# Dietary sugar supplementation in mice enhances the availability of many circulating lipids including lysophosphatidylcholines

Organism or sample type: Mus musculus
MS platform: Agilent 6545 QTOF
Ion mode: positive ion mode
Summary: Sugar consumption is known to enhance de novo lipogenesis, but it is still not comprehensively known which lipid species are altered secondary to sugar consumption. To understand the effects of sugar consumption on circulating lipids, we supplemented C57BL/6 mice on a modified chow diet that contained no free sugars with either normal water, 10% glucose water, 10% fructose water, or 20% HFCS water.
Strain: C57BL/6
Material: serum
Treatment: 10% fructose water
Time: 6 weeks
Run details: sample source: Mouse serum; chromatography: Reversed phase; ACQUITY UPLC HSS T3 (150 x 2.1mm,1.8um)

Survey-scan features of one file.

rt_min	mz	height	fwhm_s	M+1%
23.65	827.7	1.1e3	3	51
23.65	686.6	5.8e2	6	-
23.65	965.8	3.9e2	5	-
23.66	1157.0	1.7e3	4	82
23.66	866.8	1.4e3	7	64
23.66	922.8	5.2e2	6	-
23.66	869.7	5.1e2	3	-
23.67	963.8	4.4e2	6	-
23.68	1055.9	1.3e3	5	76
23.68	367.3	6.5e2	3	-
23.68	890.8	5.3e2	6	-
23.69	549.5	1.5e3	4	34
23.69	947.7	5.6e2	7	95
23.70	905.8	1.4e3	7	-
23.70	962.8	7.5e2	7	-
23.70	551.5	7.2e2	6	-
23.70	897.7	3.6e2	7	-
23.72	881.7	2.1e3	10	29
23.72	857.8	8.6e2	6	-
23.75	941.8	8.2e2	6	-
23.75	858.8	6.8e2	6	-
23.76	929.8	1.7e3	3	-
23.76	895.7	1.1e3	9	66
23.76	1351.4	9.8e2	4	91
23.76	1350.4	6.8e2	4	-
23.76	283.3	6.1e2	4	-
23.76	883.8	4.0e2	5	-
23.78	810.7	1.6e3	3	-
23.79	921.7	7.2e2	9	-
23.79	765.6	3.8e2	15	-
23.80	912.8	1.7e3	6	59
23.80	939.8	6.9e2	3	-
23.80	812.8	3.9e2	4	-
23.80	965.7	3.6e2	4	-
23.80	880.8	1.1e3	8	61
23.80	937.8	3.7e2	3	-
23.81	1034.9	1.2e3	5	82
23.81	1060.9	3.5e2	3	-
23.81	529.5	3.2e2	9	-
23.82	811.8	1.3e3	6	-
23.82	938.8	1.1e3	6	61
23.82	1046.9	8.6e2	5	70
23.82	704.5	4.8e2	27	-
23.82	964.7	4.1e2	4	-
23.83	955.8	1.7e3	4	-
23.83	484.4	4.7e2	73	-
23.83	963.7	3.3e2	4	-
23.84	1002.8	5.0e2	7	91
23.84	936.6	3.2e2	2	-
23.85	841.7	6.5e2	5	61
23.85	338.3	5.2e2	13	-
23.85	981.8	4.7e2	4	-
23.85	225.2	3.6e2	10	-
23.87	501.4	5.6e2	10	-
23.87	980.8	4.3e2	4	-
23.88	515.4	4.9e2	10	-
23.88	663.5	3.8e2	4	-
23.88	672.4	3.3e2	5	-
23.89	381.4	9.2e2	6	36
23.89	1024.9	7.3e2	3	-
23.89	941.8	4.0e2	8	-
23.90	957.8	1.4e3	7	-
23.90	662.6	5.0e2	6	-
23.90	968.9	3.5e2	7	-
23.90	1048.9	5.6e2	4	-
23.90	1000.9	3.5e2	3	-
23.91	1036.9	1.3e3	6	64
23.91	979.8	1.1e3	5	-
23.91	990.7	4.0e2	8	-
23.91	1424.4	3.7e2	3	-
23.91	748.5	3.5e2	12	-
23.92	709.5	8.9e2	3	64
23.92	283.3	8.3e2	3	-
23.92	280.3	6.0e2	13	-
23.92	1425.4	5.5e2	3	109
23.93	1364.1	7.7e2	3	108
23.93	162.1	6.7e2	3	-
23.93	982.9	6.1e2	9	54
23.93	285.3	3.9e2	3	-
23.93	716.5	3.8e2	11	-
23.93	221.2	3.7e2	3	-
23.94	949.9	1.2e3	2	-
23.94	303.2	8.0e2	4	-
23.94	159.1	4.4e2	3	-
23.94	151.1	4.3e2	2	-
23.95	751.6	6.3e2	17	-
23.95	855.7	1.8e3	4	59
23.95	923.9	1.2e3	2	-
23.95	964.8	3.2e2	5	-
23.96	908.8	1.5e3	4	-
23.97	897.7	9.8e2	7	50
23.99	892.8	3.5e2	3	-
23.99	551.5	7.9e2	6	47
23.99	859.8	7.0e2	5	-
24.01	937.9	7.6e2	5	-
24.02	860.8	5.0e2	4	-
24.03	908.8	2.1e3	6	-
24.04	151.1	1.0e3	6	-
24.04	943.8	7.8e2	6	-
24.04	217.2	2.0e3	7	20
24.04	1499.4	7.5e2	4	103
24.04	231.2	3.7e2	4	-
24.05	203.2	2.0e3	6	-
24.05	165.2	1.8e3	5	-
24.05	205.2	1.3e3	6	-
24.05	221.2	9.2e2	6	-
24.05	1498.4	4.9e2	3	-
24.05	173.1	4.7e2	6	-
24.05	271.2	4.5e2	5	-
24.05	990.9	4.1e2	4	-
24.05	191.2	3.5e2	5	-
24.06	259.2	2.1e3	6	22
24.06	233.2	1.6e3	6	28
24.06	273.3	1.4e3	6	-
24.06	329.2	9.7e2	6	-
24.06	1065.9	5.0e2	5	84
24.06	202.2	4.4e2	3	-
24.06	770.7	3.4e2	4	-
24.07	229.2	1.7e3	6	23
24.07	201.2	1.7e3	5	-
24.07	261.3	1.1e3	5	27
24.07	784.7	6.7e2	6	-
24.07	248.2	4.3e2	5	-
24.07	249.3	4.0e2	5	-
24.08	287.3	1.5e3	6	26
24.08	190.2	3.7e2	4	-
24.09	285.3	6.4e2	6	-
24.09	299.3	5.6e2	6	-
24.09	204.2	4.0e2	4	-
24.09	1004.9	6.4e2	6	84
24.09	1416.2	4.0e2	3	105
24.09	220.2	4.0e2	4	-
24.09	274.3	3.3e2	3	-
24.10	978.9	1.7e3	5	67
24.10	735.5	1.4e3	5	48
24.10	283.3	8.3e2	3	-
24.10	940.8	7.6e2	5	71
24.10	1048.9	5.2e2	4	80
24.10	1022.9	4.6e2	4	-
24.10	487.4	4.6e2	5	-
24.11	952.8	1.7e3	4	-
24.11	933.8	1.3e3	5	-
24.11	1024.9	1.1e3	6	71
24.11	216.2	5.0e2	6	-
24.12	908.8	1.3e3	3	63
24.12	1038.9	4.4e2	4	-
24.12	748.5	4.0e2	10	-
24.12	478.4	3.6e2	5	-
24.13	722.6	5.0e2	2	-
24.13	1023.9	4.0e2	4	-
24.14	838.8	2.0e3	6	59
24.14	936.9	1.2e3	6	30
24.14	501.4	5.9e2	7	-
24.14	283.3	1.1e3	3	31
24.14	1001.9	8.0e2	8	-
24.14	869.8	7.8e2	3	87
24.14	707.6	6.9e2	3	-
24.14	515.4	5.2e2	7	-
24.14	981.9	5.0e2	5	-
24.14	648.6	4.5e2	2	-
24.14	1026.9	3.3e2	4	-
24.15	733.6	9.5e2	2	-
24.15	647.6	6.2e2	4	-
24.15	1015.9	5.3e2	2	-
24.16	711.5	9.0e2	3	-
24.16	765.6	3.6e2	7	-
24.16	936.6	3.5e2	11	-
24.17	329.2	4.8e2	2	-
24.17	942.8	4.2e2	8	-
24.17	438.4	3.4e2	4	-
24.19	1574.4	6.2e2	3	86
24.20	258.2	2.0e3	6	-
24.20	177.2	1.6e3	7	-
24.20	395.4	7.0e2	8	-
24.21	159.1	2.0e3	6	-
24.21	187.1	1.8e3	6	-
24.21	260.2	1.6e3	6	-
24.21	190.2	9.6e2	7	-
24.21	695.6	7.7e2	5	-
24.21	303.2	7.5e2	7	-
24.21	301.3	6.3e2	6	-
24.23	173.1	1.4e3	5	-
24.23	255.2	1.2e3	6	-
24.23	760.7	8.7e2	6	54
24.24	235.2	2.1e3	6	-
24.24	285.3	1.8e3	7	25
24.24	150.1	1.6e3	6	-
24.24	299.3	1.4e3	7	-
24.24	191.2	1.3e3	5	-
24.24	220.2	1.0e3	7	-
24.24	327.3	1.0e3	5	-
24.24	241.2	9.9e2	5	-
24.24	204.2	9.6e2	6	-
24.24	1363.2	6.9e2	4	118
24.24	271.2	1.3e3	7	-
24.24	218.2	1.2e3	5	-
24.24	860.8	1.2e3	5	61
24.24	834.8	8.7e2	6	70
24.24	206.2	7.5e2	6	-
24.24	732.6	4.2e2	10	-
24.25	288.3	1.3e3	7	-
24.25	387.4	1.2e3	7	-
24.25	231.2	1.0e3	6	-
24.26	256.3	9.0e2	5	-
24.26	936.8	8.8e2	2	-
24.26	283.3	7.9e2	7	-
24.26	760.7	6.4e2	4	-
24.27	998.9	4.3e2	3	-
24.27	577.5	4.2e2	3	-
24.28	961.9	9.6e2	3	-
24.28	886.8	7.4e2	5	66
24.28	702.6	7.0e2	4	-
24.28	605.6	6.8e2	5	-
24.28	1055.9	3.9e2	2	-
24.28	1018.9	3.9e2	3	-
24.28	1647.4	3.8e2	2	127
24.29	933.9	1.4e3	6	61
24.29	986.9	3.9e2	5	-
24.30	1368.2	2.1e3	6	114
24.30	937.8	1.6e3	3	42
24.30	1006.9	7.4e2	8	88
24.31	697.6	1.8e3	7	-
24.31	980.9	9.3e2	5	61
24.32	883.8	1.7e3	4	65
24.32	283.3	9.2e2	5	-
24.32	731.6	6.2e2	4	-
24.32	712.6	4.9e2	6	-
24.32	792.6	3.3e2	5	-
24.32	994.8	3.2e2	3	73
24.33	935.8	1.7e3	4	-
24.33	678.6	1.5e3	3	59
24.33	1041.0	1.0e3	5	-
24.33	381.4	8.6e2	6	42
24.33	764.6	8.9e2	7	46
24.33	982.9	6.5e2	6	81
24.33	1003.9	6.3e2	8	-
24.34	747.6	9.6e2	4	-
24.34	1145.0	4.2e2	4	-
24.35	721.6	1.7e3	4	48
24.35	937.9	7.8e2	3	-
24.35	478.4	3.7e2	6	-
24.36	687.6	1.1e3	2	-
24.36	515.4	5.7e2	7	-
24.36	836.6	3.5e2	6	-
24.38	876.8	7.3e2	4	-
24.38	487.4	5.1e2	7	-
24.38	698.6	4.7e2	7	-
24.38	1294.1	8.5e2	3	100
24.38	1359.2	7.4e2	2	-
24.39	687.6	1.9e3	3	57
24.39	866.8	6.9e2	6	58
24.39	730.6	5.0e2	4	-
24.39	731.6	4.5e2	4	-
24.40	944.9	9.1e2	9	-
24.40	1056.0	4.8e2	4	75
24.40	395.4	3.7e2	7	-
24.42	221.2	1.3e3	7	-
24.42	249.3	6.0e2	5	-
24.43	235.2	1.3e3	6	-
24.43	367.3	6.2e2	13	-
24.43	274.3	5.9e2	7	-
24.43	166.2	5.1e2	4	-
24.43	241.2	5.0e2	5	-
24.43	301.3	4.3e2	8	-
24.43	736.7	4.2e2	4	-
24.43	913.8	3.5e2	9	-
24.43	672.4	3.3e2	14	-
24.43	285.3	1.3e3	6	-
24.43	271.2	9.0e2	5	-
24.43	945.9	6.3e2	10	-
24.43	208.2	3.7e2	5	-
24.43	664.5	3.5e2	5	-
24.44	151.1	1.9e3	5	-
24.44	207.2	1.4e3	6	-
24.44	299.3	1.2e3	6	-
24.44	836.8	9.3e2	2	-
24.44	1315.2	8.5e2	4	97
24.44	314.3	6.0e2	6	-
24.45	205.2	2.0e3	6	17
24.45	179.2	1.8e3	6	17
24.45	313.3	1.5e3	6	-
24.45	216.2	1.2e3	5	-
24.45	187.1	1.1e3	6	-
24.45	283.3	9.8e2	7	-
24.45	150.1	7.7e2	6	-
24.45	191.2	7.3e2	8	-
24.45	647.6	6.0e2	5	-
24.45	982.9	3.7e2	3	-
24.46	261.3	1.8e3	6	26
24.46	159.1	1.3e3	6	-
24.46	173.1	9.6e2	6	-
24.46	255.2	6.7e2	7	-
24.46	327.3	6.3e2	5	-
24.46	663.5	6.2e2	9	-
24.46	737.7	5.2e2	5	-
24.47	275.3	4.9e2	7	-
24.48	563.5	4.6e2	4	-
24.48	876.8	4.1e2	9	-
24.48	438.4	3.7e2	7	-
24.48	836.8	2.0e3	4	59
24.48	537.5	4.2e2	3	-
24.48	810.8	4.0e2	3	-
24.50	565.6	4.6e2	3	-
24.53	1043.0	1.3e3	6	95
24.53	702.6	4.8e2	4	-
24.54	1017.0	2.2e3	5	-
24.54	880.8	1.9e3	5	50
24.54	990.9	1.8e3	5	76
24.54	1346.2	1.3e3	5	99
24.54	950.9	9.3e2	5	70
24.54	1372.2	8.2e2	4	103
24.54	1049.0	6.3e2	4	54
24.54	990.9	5.9e2	6	-
24.54	440.4	5.8e2	137	-
24.54	713.6	4.1e2	3	-
24.55	283.3	1.1e3	4	-
24.56	984.9	1.6e3	5	88
24.56	1034.9	1.4e3	5	70
24.56	937.8	9.6e2	4	-
24.56	914.9	9.6e2	6	87
24.56	963.8	8.0e2	4	-
24.56	911.8	6.1e2	4	-
24.56	1022.9	6.0e2	4	76
24.56	943.8	5.9e2	4	47
24.57	1008.9	1.7e3	4	71
24.57	701.6	7.2e2	4	-
24.57	1055.0	6.8e2	5	101
24.57	969.8	5.7e2	4	87
24.58	714.6	9.3e2	7	-
24.58	936.6	3.9e2	31	-
24.58	502.4	3.2e2	3	-
24.59	744.7	1.2e3	3	66
24.59	850.8	6.7e2	4	-
24.59	482.4	5.3e2	21	-
24.59	877.8	4.3e2	3	-
24.60	529.4	4.3e2	16	-
24.60	1360.2	3.9e2	3	101
24.61	1334.2	4.3e2	5	119
24.62	876.8	6.1e2	5	-
24.62	851.8	3.4e2	3	-
24.62	946.9	1.6e3	7	-
24.62	744.7	1.1e3	2	-
24.62	1323.2	5.3e2	4	-
24.62	894.8	5.0e2	7	-
24.63	381.4	1.1e3	5	34
24.63	1348.2	7.0e2	5	90
24.63	1337.2	4.1e2	5	-
24.64	281.3	4.5e2	6	-
24.64	1011.9	4.3e2	5	-
24.64	1053.9	4.0e2	3	-
24.64	245.2	3.3e2	3	-
24.65	920.9	1.5e3	6	72
24.65	947.9	1.1e3	7	-
24.65	972.9	7.6e2	8	-
24.65	974.9	3.3e2	3	-
24.66	941.9	7.7e2	6	-
24.66	984.9	4.9e2	5	68
24.66	1336.2	4.0e2	6	-
24.67	283.3	1.4e3	5	-
24.67	711.6	3.7e2	3	-
24.67	973.9	5.6e2	8	-
24.68	952.8	3.6e2	4	-
24.70	283.3	1.4e3	2	-
24.70	895.8	9.5e2	3	72
24.70	869.8	9.1e2	3	53
24.70	699.6	7.0e2	3	-
24.70	1012.9	6.2e2	8	-
24.71	948.9	1.8e3	4	63
24.71	974.9	1.5e3	5	66
24.71	942.9	1.2e3	6	63
24.71	673.6	1.1e3	6	-
24.71	1001.0	9.6e2	4	67
24.71	908.9	8.6e2	7	70
24.71	239.2	3.7e2	13	-
24.71	1071.0	3.5e2	3	-
24.72	1031.0	1.5e3	5	78
24.72	591.6	9.0e2	4	47
24.72	565.6	8.5e2	4	46
24.72	1006.0	7.3e2	7	-
24.72	1057.0	7.0e2	6	92
24.72	163.1	6.7e2	2	-
24.72	721.7	6.0e2	3	-
24.72	847.8	5.7e2	2	-
24.72	257.3	3.6e2	5	-
24.72	838.8	1.1e3	5	60
24.72	1045.0	5.2e2	14	91
24.72	516.4	3.6e2	9	-
24.73	674.6	6.2e2	13	-
24.73	593.6	4.1e2	4	-
24.73	744.5	3.2e2	7	-
24.74	151.1	5.4e2	3	-
24.75	651.6	1.6e3	6	-
24.75	1013.9	4.6e2	7	-
24.75	190.2	3.9e2	3	-
24.75	672.4	3.6e2	59	-
24.76	187.1	5.3e2	6	-
24.76	663.5	4.7e2	16	-
24.77	215.2	2.1e3	7	24
24.77	203.2	2.1e3	6	17
24.77	287.3	1.6e3	6	23
